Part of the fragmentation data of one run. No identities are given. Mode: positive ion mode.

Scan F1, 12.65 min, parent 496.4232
258.9802 23
283.1469 244
284.0789 79
285.1787 64
291.3362 23
299.1620 22
312.2893 24
315.3656 21
322.9914 29
339.1586 21
369.2059 999
370.1892 136
370.2972 21
371.2480 30
437.3243 34
439.2982 59
440.3265 37
454.2047 22
462.0107 21
477.2533 46
478.3435 58
479.3336 881
479.9755 38
480.3106 216
481.2546 35

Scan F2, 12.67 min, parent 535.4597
204.8486 296
283.2462 359
327.1523 306
357.2423 244
368.0862 228
405.3436 249
425.2048 295
442.7649 218
443.3244 255
453.4086 263
462.4440 463
464.4400 264
472.7577 256
477.4193 601
488.5396 248
489.2406 754
489.6584 274
490.5728 217
491.0629 259
491.4159 325
492.2657 241
495.3270 292
498.1710 232
500.0683 272
505.2518 228
506.1566 438
515.5881 267
516.0889 422
516.3626 286
516.5905 246
516.8881 294
517.2491 598
518.3316 799
518.7148 473
519.2975 999
527.2516 276

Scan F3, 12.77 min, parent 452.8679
310.3818 114
312.3825 999
313.3615 207
435.2885 32

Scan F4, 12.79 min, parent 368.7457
161.1156 235
171.2091 158
175.1782 529
179.1470 123
185.0218 119
199.0226 54
201.0216 89
209.0826 331
214.9901 147
223.1142 83
228.0531 98
229.2435 109
236.9588 190
245.1154 295
251.2236 101
255.1464 167
282.7405 232
284.8649 221
293.0534 325
297.1448 54
308.1152 183
322.2411 319
324.2517 999
325.8661 317
326.7437 144
327.0543 434
337.7404 145
344.9607 140
347.9594 109
349.3028 90
350.1470 135
350.3406 96
351.0850 104
351.2755 184
356.7715 119

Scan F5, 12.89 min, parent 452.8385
184.1854 52
236.0686 22
239.1350 71
309.0800 25
311.1356 31
312.3739 999
313.3671 201
407.3520 21
411.1625 20
413.2430 24
431.2829 26
433.3346 60
434.2777 29
435.0005 73
435.3161 181
435.8186 22
436.3098 39

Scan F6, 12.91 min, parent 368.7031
125.0204 59
158.1467 114
167.2094 66
175.0931 65
184.1446 86
186.1156 69
191.0528 61
205.1469 86
227.1720 108
252.9984 77
257.9061 201
275.2096 66
282.1155 88
287.2536 78
294.2514 70
297.2979 175
305.1781 100
309.0224 74
311.1296 76
312.1159 60
321.1788 113
324.2874 999
326.2065 71
331.1786 81
343.7719 86
344.0112 83
345.2619 65
346.1737 102
347.0903 72
349.2631 293
350.2188 102
351.1953 130
352.8031 159
353.6703 93
359.1805 216
364.9284 67

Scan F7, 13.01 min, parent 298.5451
126.1156 235
136.1158 223
143.0844 663
159.1778 221
177.0377 788
182.1468 382
187.0519 358
196.2091 300
202.0530 273
215.1465 326
241.2546 313
250.7908 261
252.7323 390
253.1351 620
254.0218 541
254.8661 432
256.2094 708
261.2762 329
264.1469 300
273.7401 341
277.9479 592
278.7712 267
279.2391 626
280.1886 999
285.0219 416
293.7409 733

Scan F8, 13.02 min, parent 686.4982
221.0521 36
265.1426 41
275.1229 29
282.2041 31
298.8418 50
299.3558 31
324.0702 36
343.2134 36
371.1276 61
391.2098 31
405.3014 30
408.4000 43
411.2932 30
415.2815 29
425.3482 30
430.0060 72
431.0767 74
459.2026 139
515.3018 42
539.4209 30
577.3098 30
581.2742 38
636.0530 29
639.0201 31
640.3060 39
641.1890 44
648.6369 89
649.6441 54
650.5848 35
666.6174 999
666.9136 54
667.6849 471
668.2332 94
668.6158 198
669.3826 581
670.3308 167

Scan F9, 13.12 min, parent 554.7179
255.1239 20
299.0046 23
299.3149 26
309.1992 31
327.1624 130
328.2426 37
343.0619 39
371.2645 29
441.1365 24
536.3052 39
536.6954 22
537.3687 999
538.3286 321
539.2156 36

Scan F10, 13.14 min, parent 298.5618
147.0877 105
151.0249 105
159.0696 163
175.0220 222
186.2092 209
186.9908 155
205.1135 105
211.1152 294
252.9276 110
254.8966 158
263.0789 231
270.1462 138
279.1466 999
280.0596 286
280.3226 506
280.9283 269
281.1919 104

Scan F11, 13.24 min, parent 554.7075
177.0664 28
264.8986 21
283.1323 41
299.3387 26
327.1422 213
343.2620 38
361.0434 26
362.8665 25
371.1773 98
405.1724 26
407.2453 21
419.2103 27
425.3008 22
429.1683 24
449.1781 21
463.2542 31
484.3493 22
487.3256 27
493.3467 39
509.1539 37
510.2261 22
513.1542 30
535.3264 51
536.0810 42
536.2466 23
536.5046 59
537.3319 999
538.0100 31
538.3501 240
539.2405 79

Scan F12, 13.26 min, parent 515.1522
221.1249 30
256.2940 74
257.2279 33
283.3418 65
284.2487 84
312.3239 26
313.2158 27
328.2538 24
347.2805 23
355.2614 21
373.2427 23
392.7488 48
393.1607 50
395.3099 381
396.4109 59
397.2686 29
435.2965 80
436.2795 29
479.4204 25
495.2534 43
496.3610 97
497.1129 20
497.3960 23
498.3734 32
499.1678 25
501.4043 25
504.3954 104
504.8069 999
505.2562 480
505.7731 175
506.2677 28
506.7779 43
507.2546 24

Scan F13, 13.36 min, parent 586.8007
268.3004 205
269.2646 74
270.3188 398
271.2796 141
279.2379 81
281.1944 67
282.2435 98
283.3118 88
301.1340 63
307.2848 141
311.2894 101
328.2812 545
330.2385 65
371.1681 112
372.1955 177
373.1332 88
423.1751 64
457.1933 64
508.5742 369
509.5149 239
525.6392 74
526.4871 799
527.2723 70
527.5284 160
541.0920 107
545.2434 74
550.4684 69
551.2916 92
558.4108 74
567.3203 161
567.8950 93
568.4828 999
568.9733 109
569.4860 503
570.5148 74
576.9174 115

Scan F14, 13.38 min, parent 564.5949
282.2863 30
291.6807 24
309.2935 816
310.2104 107
310.3818 56
322.2225 26
324.3471 480
325.3067 72
328.9396 27
348.1241 29
396.3662 52
433.3261 84
435.1286 27
449.2102 24
473.0274 33
473.2330 31
489.2157 25
499.4947 55
503.2822 25
507.1471 46
515.0097 30
517.1537 37
519.2738 69
524.0184 27
527.3074 25
531.3347 30
541.8196 42
545.4045 53
546.3376 40
546.5435 55
547.2788 999
548.0077 36
548.2866 160
548.3981 28
548.6618 25
554.6768 91

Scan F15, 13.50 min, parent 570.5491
177.0792 145
199.0550 46
221.0480 44
222.0249 46
265.1253 78
271.1422 48
283.2242 88
284.2433 38
285.1037 52
317.6954 47
327.2115 53
328.2028 54
331.0544 46
357.2275 43
371.1900 999
372.1826 117
391.4185 58
423.3268 44
428.1160 55
491.2297 53
502.0450 48
507.4871 38
518.2581 42
539.4662 46
550.4420 94
551.2764 92
551.4890 71
552.3802 228
552.7635 52
553.2833 753
553.7529 41
554.3331 212
560.8497 43
561.3073 44
561.7634 546
562.3218 167

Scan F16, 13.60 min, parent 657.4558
221.1833 21
265.1213 31
294.2397 21
300.3183 42
310.2132 23
312.1722 25
313.2700 81
356.9057 23
357.2595 38
381.4292 122
382.2400 21
399.2713 34
415.2470 79
459.2495 28
573.5804 23
603.5529 45
621.5364 91
622.3960 31
639.4034 999
639.7518 95
640.4411 367
641.3252 56

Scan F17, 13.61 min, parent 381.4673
123.0937 162
173.1150 58
195.0855 47
199.1189 118
206.1781 105
222.1162 34
257.0847 120
280.0224 288
293.1769 33
296.2384 26
296.8970 93
320.3977 316
330.2400 79
336.0219 65
336.8405 63
339.1583 171
339.7714 75
357.8423 117
360.3354 219
361.3024 32
361.6514 32
362.4297 85
362.9364 180
363.2620 999
364.1278 440
365.2015 125
365.4233 44

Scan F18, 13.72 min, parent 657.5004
221.1312 128
282.2690 71
284.2988 65
294.2610 115
309.2462 78
310.1303 75
357.1575 62
381.2703 126
382.3394 70
383.2656 108
398.2668 107
398.4343 62
399.2668 128
415.1686 145
431.2950 80
445.1767 76
459.1799 269
467.2638 92
574.3809 60
592.4733 59
599.4263 101
603.4921 67
604.6266 73
611.3788 68
612.0293 66
621.3231 110
621.5576 149
622.4384 85
623.2574 78
637.4998 94
638.1218 79
638.4026 70
639.4021 999
639.5947 190
640.3501 659
641.3102 301

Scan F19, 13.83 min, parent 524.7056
270.3396 60
271.1008 22
283.2410 62
327.1706 285
479.1666 23
505.3900 39
506.2458 68
506.4630 20
507.3719 999
508.3800 333
508.7759 25
509.3310 304

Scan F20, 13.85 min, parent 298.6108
111.1464 110
121.1094 515
132.9960 287
136.0846 222
140.1150 153
176.8999 305
186.9907 148
196.9894 115
213.1159 352
215.1155 296
217.0843 417
219.0536 93
224.1782 332
239.1468 128
242.7991 111
252.7916 429
252.9914 339
261.0217 164
262.7863 378
278.8347 201
279.1998 999
280.1447 189
281.1155 297

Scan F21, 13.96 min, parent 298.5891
133.1695 161
143.1469 350
147.1150 205
156.9601 254
158.9576 167
164.9282 173
175.0844 165
176.9896 260
186.0695 612
188.9901 335
199.0805 890
210.2395 236
211.0216 189
226.1467 285
227.2403 220
239.2092 206
241.2858 162
252.7865 797
253.1464 779
254.2088 347
256.2411 911
261.1781 346
263.0946 385
267.0523 253
279.2607 999
280.9705 349

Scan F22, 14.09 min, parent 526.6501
177.1710 22
221.0340 34
257.0842 30
270.2812 136
283.1475 61
300.2625 41
326.8738 39
327.1631 751
328.1404 136
329.2472 24
382.2139 24
393.2084 44
394.1497 28
423.2722 23
457.2352 23
458.2820 22
464.3604 56
465.2152 37
467.2111 25
481.1498 32
482.1958 22
482.4103 22
483.9890 25
485.0268 30
491.1811 28
492.3723 25
500.4596 28
505.2872 23
507.3047 41
508.4873 158
509.3279 999
510.3235 238
511.3567 35
517.2917 36
517.6512 73
518.2825 59

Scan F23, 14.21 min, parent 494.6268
177.1546 89
199.2135 52
218.1353 62
239.1930 107
253.1218 100
271.3148 174
279.1240 53
283.1299 857
285.1506 70
292.2840 51
297.1246 63
298.3351 158
299.3549 63
340.3043 78
343.1386 98
395.2165 54
411.2714 73
414.3355 61
419.0630 54
431.2450 61
447.2685 114
449.3289 233
450.1017 81
451.2148 79
451.3866 52
462.3904 119
475.3857 89
475.6985 58
476.1503 72
476.3872 58
477.3408 999
478.2071 144
479.3501 455
483.7920 66
484.0604 79
484.6515 113

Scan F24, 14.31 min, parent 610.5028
268.9722 135
269.9705 33
270.8788 24
284.9630 86
285.9877 23
355.0179 999
356.0347 290
357.0163 102
370.9729 30
414.9765 32
535.4144 21

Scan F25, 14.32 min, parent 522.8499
271.3314 130
298.3638 999
503.2572 40
504.3368 41
505.0886 20
507.3025 31

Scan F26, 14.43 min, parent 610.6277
268.9369 137
270.9534 36
284.9886 77
355.0272 999
356.0579 310
357.0181 157
370.9283 22
414.9754 27
593.3922 24

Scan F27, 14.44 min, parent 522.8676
204.9848 33
235.0534 40
255.1312 33
265.1136 30
266.0217 53
270.3099 848
284.2170 37
287.0844 49
296.3182 84
298.3465 999
339.1507 30
351.1469 32
361.4282 57
376.3033 43
385.1158 34
401.3965 35
403.1901 62
405.3976 37
412.2718 32
453.2871 30
465.2463 41
475.3412 58
477.2209 72
479.0175 63
479.2330 32
488.2354 32
503.3729 57
504.2389 147
504.5905 32
505.0280 52
505.3005 171
506.3487 167
507.1199 91
507.3372 136
507.5143 38
513.0844 30

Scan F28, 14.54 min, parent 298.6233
113.1111 36
121.0835 162
124.9906 490
164.9906 176
184.0223 150
184.8527 21
199.2106 215
207.1156 320
209.2409 560
236.1458 106
239.2612 999
241.1780 219
242.1147 116
245.1781 344
247.1158 292
251.1456 143
252.7707 433
253.1499 349
256.1764 83
260.8663 648
268.2401 362
270.2642 650
279.1661 670
280.0978 302
280.2430 258
281.1719 980

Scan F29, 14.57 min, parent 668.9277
283.2795 919
284.2616 143
285.2710 48
309.3734 139
311.3323 999
312.3013 211
313.2428 46
325.2303 207
326.2477 72
343.1983 69
355.0386 78
365.2741 101
429.0796 564
429.9893 170
431.0440 96
447.2253 52
487.2690 61
491.4560 46
509.2540 47
512.0862 49
553.3287 51
593.4065 703
594.4570 357
607.0609 56
609.1482 44
610.3259 109
621.0374 50
623.0178 54
625.3126 262
629.4525 92
631.3635 135
632.4191 93
649.4161 100
650.4865 86
651.3143 197
657.2650 55

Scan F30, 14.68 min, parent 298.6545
121.0845 181
123.1461 85
129.1463 58
133.0652 999
135.0224 517
151.0796 58
153.1154 102
165.1144 68
172.2050 41
184.1156 240
191.1106 442
199.0213 170
212.1781 496
221.1474 128
226.1154 223
235.2072 480
238.0199 124
239.2074 106
241.0837 144
251.9146 743
253.1765 164
253.8935 43
254.2398 89
261.1780 308
263.0530 198
268.3341 261
269.2071 147
279.2301 609
280.9082 52
282.1781 202
296.2401 243

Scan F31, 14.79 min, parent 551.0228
265.0269 21
279.2340 22
283.1418 44
286.1781 35
296.3005 49
297.1899 25
298.3718 723
299.3194 142
300.2127 26
341.1865 51
439.4593 26
532.1786 31
534.4946 27
534.7977 22
535.3494 999

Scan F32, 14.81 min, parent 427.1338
145.1780 88
150.1155 55
160.0586 56
161.2094 55
175.1671 52
195.0903 53
213.1391 79
216.2402 49
227.0918 94
232.1082 67
239.1830 62
240.1467 52
244.2919 115
245.2591 65
257.1498 62
271.2604 55
302.1752 86
303.2433 51
307.2469 143
309.2824 895
311.1992 142
325.2507 119
337.2639 104
353.2529 77
365.1652 105
371.2594 78
381.3379 53
384.2624 63
391.3634 180
392.3536 67
407.3100 255
408.2901 999
409.3157 731
410.0538 145
410.3552 141
411.0897 117

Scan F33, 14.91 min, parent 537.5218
197.1263 114
213.1180 65
215.1860 22
253.2460 32
255.1116 999
256.1439 154
257.2223 21
283.3201 26
298.2995 38
299.2968 27
339.3314 25
370.9533 23
453.0504 28
468.8031 20
477.3484 54
491.3787 149
494.1658 29
495.1968 29
496.3212 39
497.1344 150
502.9423 59
509.3994 20
517.2094 39
518.3994 59
518.9173 38
519.3343 148
520.6287 62
521.3138 54
526.6544 34
527.1196 33
528.2410 45

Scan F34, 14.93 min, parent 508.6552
283.1822 107
450.2834 23
465.0419 21
489.5658 29
490.4280 35
490.8508 50
491.3819 999
492.3780 303
493.0562 70
493.3400 280

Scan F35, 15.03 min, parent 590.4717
255.2014 44
281.2607 21
283.2935 37
323.3011 999
324.3168 215
381.2589 46
570.8876 21
571.3168 73
571.9504 22
572.3080 37
573.2822 619
574.3217 170
588.2750 39

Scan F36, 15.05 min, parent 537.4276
185.2093 93
239.1558 119
241.1247 142
255.1487 741
256.1239 102
283.0811 124
297.2172 93
327.2401 182
341.9600 96
347.2555 95
365.2093 132
401.3016 375
402.2607 151
411.4493 92
417.3973 101
435.1820 104
469.3980 127
474.3268 172
477.4820 163
491.3497 465
492.1712 163
493.4893 112
499.3048 120
503.3990 108
505.3667 121
506.4176 94
508.2949 105
518.4161 318
518.8279 133
519.2554 999
519.4680 265
520.2859 265
520.4790 218
521.3795 444
526.8655 136
527.8156 137

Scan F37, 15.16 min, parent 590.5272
233.1212 26
283.2889 63
284.3233 24
323.3080 999
324.2875 169
363.2761 24
381.2913 25
571.3298 31
572.0454 26
572.4647 112
573.2919 810
574.0729 132
574.3218 158
575.0043 68
588.2660 34

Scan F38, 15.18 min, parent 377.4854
131.1355 91
145.0631 63
157.0372 405
159.0844 357
159.2041 99
171.0896 353
183.0967 127
185.1237 200
195.1051 644
197.1427 195
199.1727 215
200.1043 64
209.0953 261
211.1468 235
213.1005 104
227.1953 140
237.0947 148
238.2257 77
239.1167 92
241.1958 67
249.1104 115
250.1196 162
251.1500 788
252.1253 135
253.1736 242
265.1708 198
279.1773 233
283.1997 151
293.1650 999
295.2172 71
297.1602 112
306.2726 87
307.1944 404
333.2687 95
359.2980 104
361.2380 76

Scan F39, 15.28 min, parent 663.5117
283.3287 43
405.2544 30
489.3547 75
495.2558 300
496.2439 187
497.2689 22
551.2983 951
552.2974 320
607.3098 999
608.2924 318

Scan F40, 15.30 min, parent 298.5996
112.9838 618
126.1453 160
133.1782 231
175.0207 245
180.0842 999
214.1782 687
226.1734 53
241.1153 311
242.1354 30
247.2078 156
252.8316 402
255.0518 188
263.1155 536
270.2045 78
281.2268 681

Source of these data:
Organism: Fungi
MS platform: amaZon X
Preparation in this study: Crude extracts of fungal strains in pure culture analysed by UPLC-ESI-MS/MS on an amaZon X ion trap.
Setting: root endosphere isolate
Material: crude extract of pure fungal culture
Method: UPLC-ESI-MS/MS, amaZon X
Data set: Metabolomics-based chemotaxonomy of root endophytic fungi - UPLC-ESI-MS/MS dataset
